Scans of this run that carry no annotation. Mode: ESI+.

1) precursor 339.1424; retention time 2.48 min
**dominant (above 50% of base peak)** 339.1420
**intermediate (10-50%)** 164.0703, 295.1156
**minor (below 10%)** 300.1239, 169.9024

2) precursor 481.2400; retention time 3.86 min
**dominant (above 50% of base peak)** 481.2400
**intermediate (10-50%)** 126.0220
**minor (below 10%)** 447.3005, 245.2579, 110.9177

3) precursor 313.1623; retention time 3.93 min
**dominant (above 50% of base peak)** 313.1609, 281.1355
**intermediate (10-50%)** 85.0286
**minor (below 10%)** 161.0958

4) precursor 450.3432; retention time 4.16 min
**dominant (above 50% of base peak)** 236.1677, 276.8786, 344.3575, 129.0566

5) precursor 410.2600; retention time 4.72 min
**dominant (above 50% of base peak)** 410.2594
**intermediate (10-50%)** 81.0701, 129.0548, 91.0544
**minor (below 10%)** 271.0764, 222.9132, 121.0647, 71.0860

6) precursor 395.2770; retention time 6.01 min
**dominant (above 50% of base peak)** 395.2766
**minor (below 10%)** 85.0286, 184.0725, 172.9726, 231.7564, 95.0857, 69.9679, 178.1170

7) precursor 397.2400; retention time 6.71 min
**dominant (above 50% of base peak)** 397.2354
**intermediate (10-50%)** 184.0735
**minor (below 10%)** 86.0967, 113.0436, 100.0803

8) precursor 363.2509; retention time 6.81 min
**dominant (above 50% of base peak)** 363.2516
**minor (below 10%)** 184.0730, 93.0701, 266.2823, 163.9568, 271.8640, 95.0854, 67.0546

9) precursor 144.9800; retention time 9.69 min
**dominant (above 50% of base peak)** 121.9662
**intermediate (10-50%)** 62.9295, 103.9556

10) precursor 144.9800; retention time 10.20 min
**dominant (above 50% of base peak)** 121.9661
**intermediate (10-50%)** 62.9294, 103.9555

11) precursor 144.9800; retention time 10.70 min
**dominant (above 50% of base peak)** 121.9661
**intermediate (10-50%)** 62.9295, 103.9555

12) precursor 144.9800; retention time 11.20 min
**dominant (above 50% of base peak)** 121.9662
**intermediate (10-50%)** 62.9295, 103.9556

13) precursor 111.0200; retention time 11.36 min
**dominant (above 50% of base peak)** 70.0657
**intermediate (10-50%)** 101.8643, 53.0495

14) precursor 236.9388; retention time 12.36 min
**dominant (above 50% of base peak)** 213.9224
**intermediate (10-50%)** 183.9128, 84.9598, 201.9226, 55.9349, 226.8925, 208.8834, 197.8914
**minor (below 10%)** 236.9403, 180.8888, 117.0041, 56.9655, 115.9462, 134.0005

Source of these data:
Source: Mus musculus
Acquired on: Q Exactive
Sample: material: kidney; extract: methanol-water (1:1); sex: female; method: C18 reverse phase, positive ESI, Q Exactive
Data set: ABX 3D Mouse Plates 17-21
